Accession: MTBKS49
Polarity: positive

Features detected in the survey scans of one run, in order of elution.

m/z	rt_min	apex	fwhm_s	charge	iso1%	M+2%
428.374	12.07	6.8e1	13	-	-	-
425.192	12.07	5.1e1	22	2	44	-
757.457	12.07	3.8e1	4	1	62	-
775.449	12.08	6.9e1	5	-	-	-
497.337	12.08	4.6e1	15	-	-	-
141.985	12.08	3.4e1	9	-	-	-
616.426	12.08	4.1e1	4	-	-	-
706.291	12.08	3.8e1	4	-	-	-
645.409	12.08	3.3e1	10	-	-	-
142.988	12.09	3.9e1	8	-	-	-
139.989	12.10	7.3e1	211	-	-	-
140.950	12.10	4.2e1	4	-	-	-
728.298	12.10	3.6e1	4	-	-	-
112.517	12.11	3.7e1	39	-	-	-
850.454	12.11	3.5e1	12	-	-	-
717.259	12.12	4.1e1	3	-	-	-
522.249	12.13	7.3e1	8	2	53	-
428.206	12.13	3.8e1	9	-	-	-
717.409	12.13	3.5e1	4	-	-	-
833.476	12.13	3.4e1	3	-	-	-
669.257	12.13	1.0e2	26	-	-	-
723.239	12.13	8.7e1	7	-	-	-
599.421	12.13	7.4e1	18	-	-	-
709.234	12.13	6.9e1	4	-	-	-
693.220	12.13	4.9e1	5	1	50	-
661.240	12.13	4.8e1	4	-	-	-
728.271	12.13	4.5e1	9	-	-	-
425.186	12.13	4.3e1	5	-	-	-
645.238	12.13	3.3e1	5	-	-	-
641.269	12.14	1.1e2	11	-	-	-
685.252	12.14	6.8e1	15	-	-	-
705.263	12.15	1.2e2	12	-	-	-
686.241	12.15	6.4e1	9	-	-	-
844.507	12.15	6.1e1	12	-	-	-
186.983	12.15	5.4e1	14	-	-	-
654.260	12.15	5.1e1	4	-	-	-
629.409	12.15	4.6e1	20	-	-	-
725.223	12.15	4.4e1	5	-	-	-
681.255	12.15	4.1e1	20	-	-	-
757.447	12.15	4.1e1	22	-	-	-
581.409	12.15	3.6e1	4	-	-	-
703.255	12.16	9.7e1	8	-	-	-
687.260	12.17	1.2e2	27	1	64	-
660.230	12.17	9.2e1	10	-	-	-
708.233	12.17	7.2e1	11	-	-	-
245.882	12.17	5.8e1	8	-	-	-
141.982	12.17	4.0e1	4	-	-	-
533.352	12.17	3.7e1	10	-	-	-
677.228	12.18	8.3e1	12	-	-	-
409.271	12.18	5.1e1	9	-	-	-
699.266	12.18	4.7e1	3	-	-	-
595.392	12.18	3.2e1	23	-	-	-
672.273	12.19	1.1e2	38	-	-	-
653.261	12.19	6.6e1	28	-	-	-
670.257	12.19	5.4e1	13	-	-	-
686.231	12.19	5.0e1	5	-	-	-
654.267	12.19	5.0e1	25	-	-	-
643.244	12.19	4.7e1	17	-	-	-
688.261	12.19	7.5e1	13	-	-	-
722.236	12.20	7.7e1	11	-	-	-
704.261	12.20	5.1e1	15	-	-	-
112.519	12.20	4.1e1	3	-	-	-
600.432	12.20	4.1e1	29	-	-	-
725.244	12.20	4.0e1	15	-	-	-
702.233	12.20	3.7e1	10	-	-	-
791.452	12.20	3.3e1	9	-	-	-
849.452	12.22	5.3e1	25	-	-	-
383.257	12.22	4.6e1	12	-	-	-
140.952	12.23	5.3e1	16	-	-	-
531.339	12.23	3.4e1	12	-	-	-
719.243	12.24	6.5e1	14	-	-	-
709.223	12.24	5.7e1	4	-	-	-
475.303	12.24	4.4e1	21	-	-	-
712.293	12.24	4.2e1	6	-	-	-
717.243	12.25	5.1e1	11	-	-	-
383.250	12.25	4.2e1	6	-	-	-
138.980	12.26	1.2e2	426	-	-	-
707.236	12.27	1.2e2	6	-	-	-
101.967	12.27	5.6e1	44	-	-	-
531.344	12.27	4.1e1	11	-	-	-
391.282	12.27	3.9e1	2	-	-	-
469.282	12.27	3.5e1	4	-	-	-
773.452	12.27	3.4e1	5	-	-	-
627.445	12.27	3.4e1	15	-	-	-
461.322	12.27	3.4e1	8	-	-	-
701.240	12.28	6.6e1	8	-	-	-
581.412	12.28	3.6e1	8	-	-	-
223.984	12.28	3.3e1	6	-	-	-
691.227	12.29	1.3e2	9	-	-	-
660.227	12.29	8.1e1	15	-	-	-
427.205	12.29	6.1e1	7	2	55	-
497.342	12.29	4.3e1	8	-	-	-
597.413	12.29	3.7e1	10	-	-	-
428.200	12.29	3.5e1	8	-	-	-
711.243	12.29	3.3e1	6	-	-	-
725.233	12.30	5.0e1	7	1	40	-
522.247	12.30	6.0e1	21	2	54	-
533.349	12.30	3.5e1	13	-	-	-
717.265	12.31	3.8e1	5	-	-	-
677.387	12.31	3.3e1	7	-	-	-
140.993	12.32	8.4e1	27	-	-	-
708.240	12.32	7.6e1	5	-	-	-
677.240	12.32	7.6e1	8	-	-	-
661.241	12.32	4.3e1	10	-	-	-
615.412	12.33	5.3e1	18	-	-	-
614.411	12.33	4.3e1	9	-	-	-
723.254	12.34	7.6e1	6	-	-	-
645.416	12.34	4.8e1	4	-	-	-
522.353	12.34	4.2e1	9	-	-	-
690.258	12.35	1.3e2	4	-	-	-
142.993	12.35	3.9e1	7	-	-	-
112.517	12.35	3.7e1	13	-	-	-
301.133	12.35	3.3e1	7	-	-	-
597.404	12.35	4.4e1	3	-	-	-
935.370	12.35	4.3e1	11	-	-	-
141.982	12.35	3.6e1	23	-	-	-
613.406	12.36	8.1e1	35	-	-	-
775.453	12.37	5.1e1	9	-	-	-
391.275	12.37	3.3e1	6	1	42	-
597.411	12.38	4.9e1	5	-	-	-
223.988	12.38	3.6e1	19	-	-	-
712.288	12.38	3.3e1	7	-	-	-
728.277	12.39	3.7e1	3	-	-	-
140.996	12.40	5.9e1	11	-	-	-
705.271	12.41	1.2e2	21	1	54	-
441.200	12.41	6.1e1	13	2	52	-
285.170	12.41	4.5e1	3	-	-	-
276.051	12.41	7.0e1	9	-	-	-
205.086	12.41	5.5e1	29	-	-	-
425.187	12.41	4.1e1	20	2	50	-
643.263	12.41	3.6e1	4	-	-	-
142.988	12.41	3.5e1	15	-	-	-
670.252	12.43	5.1e1	3	-	-	-
703.259	12.44	7.8e1	12	1	48	-
708.251	12.44	6.7e1	4	-	-	-
140.991	12.45	8.1e1	4	-	-	-
688.272	12.45	6.0e1	5	-	-	-
615.410	12.45	5.9e1	14	-	-	-
441.204	12.45	5.1e1	13	-	-	-
383.255	12.45	4.5e1	15	-	-	-
219.990	12.45	3.9e1	20	-	-	-
723.261	12.46	7.3e1	6	-	-	-
642.272	12.46	5.3e1	4	-	-	-
615.418	12.46	4.9e1	4	-	-	-
278.048	12.46	3.5e1	5	-	-	-
533.341	12.46	3.5e1	5	-	-	-
145.956	12.46	8.3e1	111	-	-	-
775.465	12.46	4.6e1	6	-	-	-
699.280	12.46	4.2e1	4	-	-	-
656.280	12.47	1.3e2	62	-	-	-
276.054	12.47	7.2e1	9	-	-	-
728.286	12.47	4.6e1	5	-	-	-
691.243	12.48	1.2e2	7	-	-	-
692.233	12.48	7.0e1	14	-	-	-
614.406	12.48	4.2e1	6	-	-	-
753.284	12.48	3.8e1	9	-	-	-
631.408	12.48	3.7e1	28	-	-	-
709.233	12.49	5.0e1	6	-	-	-
140.995	12.50	7.9e1	7	-	-	-
597.414	12.50	3.4e1	4	-	-	-
688.262	12.51	6.3e1	8	-	-	-
677.232	12.51	5.8e1	10	-	-	-
701.238	12.51	4.8e1	9	-	-	-
693.226	12.51	4.1e1	5	-	-	-
595.405	12.51	3.4e1	5	-	-	-
721.240	12.52	1.2e2	13	-	-	-
723.248	12.52	8.2e1	6	-	-	-
719.244	12.52	5.7e1	5	-	-	-
595.257	12.52	3.4e1	9	-	-	-
645.443	12.52	3.3e1	7	-	-	-
691.235	12.53	1.3e2	11	-	-	-
690.257	12.53	1.1e2	6	-	-	-
708.226	12.53	6.4e1	4	-	-	-
685.246	12.53	5.2e1	4	-	-	-
186.981	12.54	6.1e1	32	-	-	-
479.201	12.54	4.7e1	7	-	-	-
670.262	12.55	4.2e1	8	-	-	-
557.381	12.56	4.9e1	5	1	43	-
512.227	12.56	3.9e1	6	2	56	-
1018.570	12.56	3.3e1	4	-	-	-
471.194	12.57	5.3e1	16	-	-	-
719.258	12.57	4.9e1	4	-	-	-
520.233	12.57	6.2e1	11	-	-	-
511.231	12.57	4.1e1	7	-	-	-
669.262	12.58	5.1e1	3	-	-	-
503.228	12.58	4.4e1	21	-	-	-
245.878	12.59	5.3e1	8	-	-	-
140.953	12.60	4.7e1	11	-	-	-
427.204	12.60	3.5e1	2	2	49	-
285.169	12.61	4.8e1	13	-	-	-
408.268	12.62	5.9e1	5	-	-	-
645.420	12.62	3.5e1	5	-	-	-
391.280	12.62	3.3e1	3	-	-	-
503.235	12.63	3.5e1	5	-	-	-
276.050	12.63	7.5e1	10	-	-	-
690.283	12.63	6.1e1	19	-	-	-
478.202	12.65	8.8e1	17	-	-	-
731.400	12.65	6.7e1	3	-	-	-
384.156	12.65	4.8e1	2	2	49	-
469.278	12.66	8.7e1	27	-	-	-
